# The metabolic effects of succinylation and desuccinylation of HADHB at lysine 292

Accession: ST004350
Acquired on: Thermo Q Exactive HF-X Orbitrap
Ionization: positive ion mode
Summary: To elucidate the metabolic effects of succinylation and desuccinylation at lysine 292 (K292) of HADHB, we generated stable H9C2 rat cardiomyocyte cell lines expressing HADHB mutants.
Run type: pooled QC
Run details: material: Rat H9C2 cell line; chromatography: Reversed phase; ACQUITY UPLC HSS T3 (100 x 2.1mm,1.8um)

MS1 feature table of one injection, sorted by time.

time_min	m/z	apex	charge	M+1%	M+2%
5.56	104.0306	1.2e6	-	-	-
5.56	291.2535	1.2e6	-	-	-
5.56	151.0967	1.2e6	-	-	-
5.56	110.0250	1.1e6	-	-	-
5.56	343.2876	1.1e6	-	-	-
5.56	153.0912	8.3e5	-	-	-
5.57	122.5473	9.9e6	-	-	-
5.57	94.0457	8.4e6	-	-	-
5.57	139.9878	5.9e6	-	-	-
5.57	113.0171	4.9e6	-	-	-
5.57	120.0256	2.6e6	-	-	-
5.57	329.2313	2.3e6	-	-	-
5.57	133.0326	1.8e6	-	-	-
5.57	293.2099	1.7e6	-	-	-
5.57	225.1485	1.7e6	-	-	-
5.57	233.1541	8.0e5	-	-	-
5.58	296.2570	2.5e6	-	-	-
5.58	141.9835	2.4e6	-	-	-
5.58	223.0963	2.3e6	-	-	-
5.58	198.0171	1.9e6	-	-	-
5.58	479.1883	1.8e6	-	-	-
5.58	268.9979	1.5e6	-	-	-
5.58	83.0667	1.4e6	-	-	-
5.58	80.9484	1.1e6	-	-	-
5.58	127.0756	8.7e5	-	-	-
5.60	152.1070	5.4e6	-	-	-
5.60	166.1230	5.1e6	-	-	-
5.60	167.1065	1.9e6	-	-	-
5.60	222.0553	1.8e6	-	-	-
5.60	273.0922	1.1e6	-	-	-
5.60	729.5849	1.0e6	-	-	-
5.60	149.0963	9.2e5	-	-	-
5.61	222.1693	6.4e6	-	-	-
5.61	349.2578	4.0e6	-	-	-
5.61	429.1888	3.1e6	-	-	-
5.61	229.1329	2.9e6	-	-	-
5.61	759.8364	2.8e6	-	-	-
5.61	233.1045	2.8e6	-	-	-
5.61	351.2730	2.3e6	-	-	-
5.61	211.1234	2.3e6	-	-	-
5.61	787.4471	1.9e6	-	-	-
5.61	94.5463	1.8e6	-	-	-
5.61	150.0911	1.8e6	-	-	-
5.61	121.0235	1.2e6	-	-	-
5.62	340.2823	9.2e6	1	21	-
5.62	227.1259	9.1e6	-	-	-
5.62	79.5733	6.6e6	-	-	-
5.62	705.5849	5.0e6	-	-	-
5.62	79.5762	4.7e6	-	-	-
5.62	734.5672	4.3e6	1	38	-
5.62	367.2884	2.8e6	-	-	-
5.62	731.5988	2.3e6	-	-	-
5.62	79.8268	1.4e6	-	-	-
5.62	479.5232	1.2e6	-	-	-
5.62	112.0508	1.0e6	-	-	-
5.62	123.0498	1.0e6	-	-	-
5.62	81.0453	9.7e5	-	-	-
5.63	256.2639	9.3e6	1	18	-
5.63	156.9906	8.5e6	-	-	-
5.63	90.5074	5.0e6	-	-	-
5.63	102.5359	3.4e6	-	-	-
5.63	285.2892	3.3e6	-	-	-
5.63	129.0702	2.6e6	-	-	-
5.63	190.0497	2.6e6	-	-	-
5.63	393.2853	1.8e6	-	-	-
5.63	120.9663	1.7e6	-	-	-
5.63	183.0100	1.4e6	-	-	-
5.63	79.8244	1.3e6	-	-	-
5.63	701.5531	1.2e6	-	-	-
5.63	707.5355	1.2e6	-	-	-
5.64	410.3110	5.6e6	-	-	-
5.64	133.5303	1.5e6	-	-	-
5.64	522.2287	1.2e6	-	-	-
5.66	334.2940	5.4e6	-	-	-
5.66	200.9962	4.7e6	-	-	-
5.66	217.1441	2.5e6	-	-	-
5.66	179.1432	1.9e6	-	-	-
5.66	181.1589	1.6e6	-	-	-
5.66	99.5126	1.4e6	-	-	-
5.66	141.0910	1.3e6	-	-	-
5.66	90.5829	1.3e6	-	-	-
5.66	503.2957	1.0e6	-	-	-
5.66	83.0862	8.4e5	-	-	-
5.67	366.2859	9.5e6	-	-	-
5.67	318.2653	4.1e6	-	-	-
5.67	158.9865	3.7e6	-	-	-
5.67	199.1691	2.8e6	-	-	-
5.67	371.2405	2.1e6	-	-	-
5.67	90.5796	1.8e6	-	-	-
5.67	180.0447	1.2e6	-	-	-
5.67	235.1904	1.1e6	-	-	-
5.67	363.3578	1.0e6	-	-	-
5.68	111.5228	6.6e6	-	-	-
5.68	91.5052	2.9e6	-	-	-
5.68	181.0148	2.6e6	-	-	-
5.68	132.0356	2.5e6	-	-	-
5.68	307.2474	2.3e6	-	-	-
5.68	759.9827	2.0e6	-	-	-
5.68	102.0384	1.2e6	-	-	-
5.68	344.2625	1.1e6	-	-	-
5.68	114.0554	1.1e6	-	-	-
5.68	93.1408	9.9e5	-	-	-
5.68	241.1043	9.1e5	-	-	-
5.68	113.0964	8.9e5	-	-	-
5.70	109.1016	6.7e6	-	-	-
5.70	428.3355	4.6e6	1	29	-
5.70	400.7645	1.7e6	-	-	-
5.70	202.1802	1.4e6	-	-	-
5.70	411.3148	1.3e6	-	-	-
5.70	205.1590	1.2e6	-	-	-
5.70	212.2376	1.2e6	-	-	-
5.70	153.0771	9.9e5	-	-	-
5.70	143.1069	8.8e5	-	-	-
5.71	240.2324	6.4e6	-	-	-
5.71	322.0780	3.7e6	-	-	-
5.71	299.0624	3.0e6	-	-	-
5.71	297.1333	1.9e6	-	-	-
5.71	558.2273	1.1e6	-	-	-
5.71	111.5413	1.1e6	-	-	-
5.71	284.9724	9.5e5	-	-	-
5.71	146.9807	9.4e5	-	-	-
5.72	447.2020	1.8e6	-	-	-
5.72	136.9403	1.2e6	-	-	-
5.72	240.0285	8.0e5	-	-	-
5.73	223.1161	5.4e6	-	-	-
5.73	293.1373	3.8e6	-	-	-
5.73	253.1437	1.8e6	-	-	-
5.73	624.3939	1.1e6	-	-	-
5.73	233.1168	1.1e6	-	-	-
5.75	322.2581	5.1e6	-	-	-
5.75	494.4059	4.8e6	1	29	-
5.75	351.2738	2.6e6	-	-	-
5.75	759.8365	1.6e6	-	-	-
5.75	328.1758	1.6e6	-	-	-
5.75	235.1330	1.4e6	-	-	-
5.75	244.1907	1.0e6	-	-	-
5.75	121.0235	9.1e5	-	-	-
5.75	115.0948	9.1e5	-	-	-
5.75	267.1586	8.9e5	-	-	-
5.75	127.0756	8.8e5	-	-	-
5.75	88.0732	8.7e5	-	-	-
5.76	272.2587	6.0e6	-	-	-
5.76	186.2215	2.2e6	-	-	-
5.76	84.0581	2.0e6	-	-	-
5.76	412.3258	1.7e6	-	-	-
5.76	538.4310	1.7e6	-	-	-
5.76	191.1063	1.2e6	-	-	-
5.76	89.0796	9.3e5	-	-	-
5.77	95.0862	1.0e7	-	-	-
5.77	193.1587	9.4e6	1	13	-
5.77	175.1483	8.0e6	-	-	-
5.77	183.1742	2.2e6	-	-	-
5.77	165.1641	2.0e6	-	-	-
5.77	701.5631	1.8e6	-	-	-
5.77	172.1696	1.1e6	-	-	-
5.77	81.0534	1.0e6	-	-	-
5.78	181.1222	8.9e6	1	13	-
5.78	199.1325	4.8e6	-	-	-
5.78	371.2394	1.5e6	-	-	-
5.78	283.1005	1.4e6	-	-	-
5.78	163.1119	1.2e6	-	-	-
5.78	266.1524	1.1e6	-	-	-
5.78	99.0445	1.1e6	-	-	-
5.78	120.1020	1.1e6	-	-	-
5.78	204.1016	1.0e6	-	-	-
5.78	104.0306	9.6e5	-	-	-
5.78	97.1017	9.0e5	-	-	-
5.78	165.1276	8.7e5	-	-	-
5.78	454.2919	8.1e5	-	-	-
5.80	366.2858	8.4e6	-	-	-
5.80	115.0868	2.4e6	-	-	-
5.80	313.2365	1.4e6	-	-	-
5.80	169.1224	8.9e5	-	-	-
5.80	202.9945	8.0e5	-	-	-
5.80	226.1807	7.4e5	-	-	-
5.81	254.2478	2.4e6	-	-	-
5.81	610.1865	1.9e6	1	57	-
5.81	114.0168	1.8e6	-	-	-
5.81	500.3780	1.5e6	-	-	-
5.81	295.2266	9.7e5	-	-	-
5.81	132.0657	7.8e5	-	-	-
5.81	519.1357	7.8e5	-	-	-
5.82	410.3105	4.4e6	-	-	-
5.82	288.2529	2.6e6	-	-	-
5.82	440.2780	1.2e6	-	-	-
5.82	217.1059	9.9e5	-	-	-
5.82	736.5735	9.6e5	-	-	-
5.82	224.0915	7.0e5	-	-	-
5.83	112.5199	2.7e6	-	-	-
5.83	295.1896	1.7e6	-	-	-
5.83	184.1695	1.0e6	-	-	-
5.83	766.5700	9.7e5	-	-	-
5.83	170.1539	8.9e5	-	-	-
5.83	141.0913	8.3e5	-	-	-
5.83	203.1798	7.6e5	-	-	-
5.85	83.0651	2.3e6	-	-	-
5.85	247.1331	1.6e6	-	-	-
5.85	454.3384	1.2e6	-	-	-
5.85	249.1489	9.4e5	-	-	-
5.85	763.6053	7.1e5	-	-	-
5.86	132.5314	9.1e6	-	-	-
5.86	177.0914	2.8e6	-	-	-
5.86	368.2555	1.8e6	-	-	-
5.86	370.2233	1.7e6	-	-	-
5.86	283.1887	1.4e6	-	-	-
5.86	774.6069	1.4e6	-	-	-
5.86	219.1380	1.1e6	-	-	-
5.86	690.5533	1.1e6	-	-	-
5.86	112.0508	9.8e5	-	-	-
5.86	429.2387	9.6e5	-	-	-
5.86	769.5520	8.1e5	-	-	-
5.86	196.0042	7.9e5	-	-	-
5.87	269.2110	5.7e6	1	17	-
5.87	168.1384	3.2e6	-	-	-
5.87	251.2005	2.0e6	-	-	-
5.87	414.3330	1.7e6	-	-	-
5.87	83.0667	1.7e6	-	-	-
5.87	251.1647	1.4e6	-	-	-
5.87	726.5375	1.3e6	-	-	-
5.87	289.1583	1.0e6	-	-	-
5.87	351.2149	7.6e5	-	-	-
5.88	278.1748	6.2e6	-	-	-
5.88	254.2107	5.3e6	-	-	-
5.88	272.2209	5.3e6	-	-	-
5.88	266.0876	4.1e6	-	-	-
5.88	173.0780	7.9e5	-	-	-
5.90	250.0383	9.9e6	1	15	-
5.90	265.0906	7.9e6	-	-	-
5.90	347.2992	4.8e6	1	23	-
5.90	207.0318	4.4e6	-	-	-
5.90	252.0174	3.3e6	-	-	-
5.90	249.0594	2.9e6	-	-	-
5.90	266.0692	2.4e6	-	-	-
5.90	226.0423	2.2e6	-	-	-
5.90	241.0744	1.8e6	-	-	-
5.90	324.2302	1.8e6	-	-	-
5.90	181.0408	1.6e6	-	-	-
5.90	250.0552	1.5e6	-	-	-
5.90	753.5575	1.2e6	-	-	-
5.90	601.3361	1.1e6	-	-	-
5.90	198.0980	7.9e5	-	-	-
5.91	155.1431	5.7e6	-	-	-
5.91	322.2580	3.9e6	-	-	-
5.91	327.2143	2.4e6	-	-	-
5.91	809.5839	1.6e6	-	-	-
5.91	725.5291	1.6e6	-	-	-
5.91	702.5512	1.4e6	-	-	-
5.91	719.5871	1.0e6	-	-	-
5.91	310.1134	9.8e5	-	-	-
5.91	102.1281	7.8e5	-	-	-
5.91	121.0285	7.8e5	-	-	-
5.91	78.1758	7.2e5	-	-	-
5.92	219.1745	5.0e6	-	-	-
5.92	273.0909	4.8e6	-	-	-
5.92	237.1843	4.5e6	-	-	-
5.92	274.0938	1.6e6	-	-	-
5.92	201.1634	1.5e6	-	-	-
5.93	256.2639	6.5e6	1	19	-
5.93	272.1847	4.3e6	-	-	-
5.93	195.1378	2.9e6	-	-	-
5.93	528.3090	1.8e6	-	-	-
5.93	275.1638	1.6e6	-	-	-
5.93	277.1774	1.5e6	-	-	-
5.93	500.2761	1.4e6	-	-	-
5.93	522.2287	1.4e6	-	-	-
5.93	789.6221	1.2e6	-	-	-
5.93	583.3250	1.2e6	-	-	-
5.93	270.3157	1.1e6	-	-	-
5.93	525.3041	1.0e6	-	-	-
5.95	366.2860	8.5e6	-	-	-
5.95	109.0653	5.5e6	-	-	-
5.95	97.0653	4.8e6	-	-	-
5.95	429.1895	4.2e6	-	-	-
5.95	274.2243	3.4e6	-	-	-
5.95	329.2313	2.6e6	-	-	-
5.95	371.2400	2.3e6	-	-	-
5.96	172.1699	5.5e6	-	-	-
5.96	351.2726	2.9e6	-	-	-
5.96	552.2930	1.9e6	-	-	-
5.96	332.3158	1.8e6	-	-	-
5.96	112.8959	1.7e6	-	-	-
5.96	106.0502	1.1e6	-	-	-
5.97	848.6151	1.0e7	1	28	-
5.97	789.6109	9.8e6	1	56	-
5.97	847.6080	9.6e6	-	-	-
5.97	245.1533	8.3e6	-	-	-
5.97	435.3002	6.5e6	1	38	-
5.97	217.1887	6.3e6	-	-	-
5.97	91.8502	5.3e6	-	-	-
5.97	145.1015	4.8e6	-	-	-
5.97	410.3112	4.4e6	-	-	-
5.97	206.4026	4.2e6	-	-	-
5.97	91.9580	4.1e6	-	-	-
5.97	94.3263	3.9e6	-	-	-
5.97	261.1848	3.9e6	-	-	-
5.97	841.6520	3.5e6	-	-	-
5.97	216.1827	3.3e6	-	-	-
5.97	881.5484	3.2e6	-	-	-
5.97	203.1732	2.9e6	-	-	-
5.97	206.6533	2.6e6	-	-	-
5.97	93.7383	2.6e6	-	-	-
5.97	432.2934	2.5e6	2	69	-
5.97	185.1325	2.4e6	-	-	-
5.97	90.0711	2.4e6	-	-	-
5.97	205.1227	2.3e6	-	-	-
5.97	414.3248	2.2e6	-	-	-
5.97	206.6650	2.2e6	-	-	-
5.97	227.1429	2.1e6	-	-	-
5.97	89.5687	2.0e6	-	-	-
5.97	94.5737	1.9e6	-	-	-
5.97	90.0742	1.8e6	-	-	-
5.97	93.7415	1.8e6	-	-	-
5.97	130.1593	1.7e6	-	-	-
5.97	161.1323	1.6e6	-	-	-
5.97	89.5714	1.5e6	-	-	-
5.97	94.5767	1.5e6	-	-	-
5.97	136.1121	1.4e6	-	-	-
5.97	117.0703	1.2e6	-	-	-
5.98	89.8199	6.5e6	-	-	-
5.98	91.7388	6.2e6	-	-	-
5.98	177.0912	6.0e6	-	-	-
5.98	94.3224	5.8e6	-	-	-
5.98	89.8233	4.4e6	-	-	-
5.98	247.1685	4.3e6	-	-	-
5.98	233.1540	4.0e6	-	-	-
5.98	323.2666	3.7e6	-	-	-
5.98	313.2160	3.5e6	-	-	-
5.98	205.0865	3.5e6	-	-	-
5.98	259.1687	3.3e6	-	-	-
5.98	93.6267	3.2e6	-	-	-
5.98	486.3738	3.2e6	-	-	-
5.98	340.2725	3.1e6	-	-	-
5.98	273.1856	3.1e6	-	-	-
5.98	246.1592	3.0e6	-	-	-
5.98	219.1867	3.0e6	-	-	-
5.98	225.1490	3.0e6	-	-	-
5.98	247.1331	2.9e6	-	-	-
5.98	243.2041	2.8e6	-	-	-
5.98	115.0544	2.6e6	-	-	-
5.98	373.2749	2.6e6	-	-	-
5.98	128.0624	2.6e6	-	-	-
5.98	357.2753	2.3e6	-	-	-
5.98	347.1469	2.3e6	-	-	-
5.98	245.2195	2.3e6	-	-	-
5.98	107.5842	2.1e6	-	-	-
5.98	231.2041	2.1e6	-	-	-
5.98	207.1385	2.0e6	-	-	-
5.98	508.2626	1.9e6	-	-	-
5.98	107.5881	1.9e6	-	-	-
5.98	93.6303	1.8e6	-	-	-
5.98	259.2359	1.8e6	-	-	-
5.98	451.2748	1.6e6	-	-	-
5.98	274.1901	1.4e6	-	-	-
5.98	93.0679	1.3e6	-	-	-
5.98	106.0654	1.1e6	-	-	-
6.00	511.2974	7.4e6	1	44	-
6.00	718.5729	3.0e6	1	56	-
6.00	163.1415	2.8e6	-	-	-
6.00	429.3408	2.8e6	-	-	-
6.00	473.3537	2.2e6	-	-	-
6.00	309.2050	1.6e6	-	-	-
6.00	195.1227	1.6e6	-	-	-
6.01	400.1962	4.5e6	-	-	-
6.01	551.2911	4.4e6	-	-	-
6.01	267.1625	4.1e6	2	43	-
6.01	249.1487	3.0e6	-	-	-
6.01	383.1698	1.7e6	-	-	-
6.01	231.1375	1.2e6	-	-	-
6.01	193.1226	1.2e6	-	-	-
6.02	159.1170	2.8e6	-	-	-
6.02	209.1534	2.2e6	-	-	-
6.02	224.0201	2.1e6	-	-	-
6.02	95.0608	1.7e6	-	-	-
6.02	131.0856	1.4e6	-	-	-
6.02	181.0148	1.3e6	-	-	-
6.02	111.0159	1.2e6	-	-	-
6.02	260.1681	1.1e6	-	-	-
6.03	233.1176	9.0e6	1	12	-
6.03	735.5660	5.4e6	-	-	-
6.03	84.0448	4.1e6	-	-	-
6.03	275.1852	2.8e6	-	-	-
6.03	177.1271	2.5e6	-	-	-
6.03	141.0911	2.1e6	-	-	-
6.03	304.2852	1.9e6	-	-	-
6.03	223.1697	1.6e6	-	-	-
6.03	249.2063	1.5e6	-	-	-
6.03	171.0764	1.5e6	-	-	-
6.03	168.1386	1.4e6	-	-	-
6.03	141.9835	1.4e6	-	-	-
6.03	297.1678	1.3e6	-	-	-
6.03	284.0983	1.2e6	-	-	-
6.03	224.1283	1.2e6	-	-	-
6.05	75.0640	6.4e6	-	-	-
6.05	280.2636	5.9e6	-	-	-
6.05	298.2733	5.6e6	1	25	-
6.05	117.1023	3.5e6	-	-	-
6.05	81.0704	1.5e6	-	-	-
6.05	207.1743	8.9e5	-	-	-
6.06	237.1488	2.2e6	-	-	-
6.06	379.0271	1.7e6	-	-	-
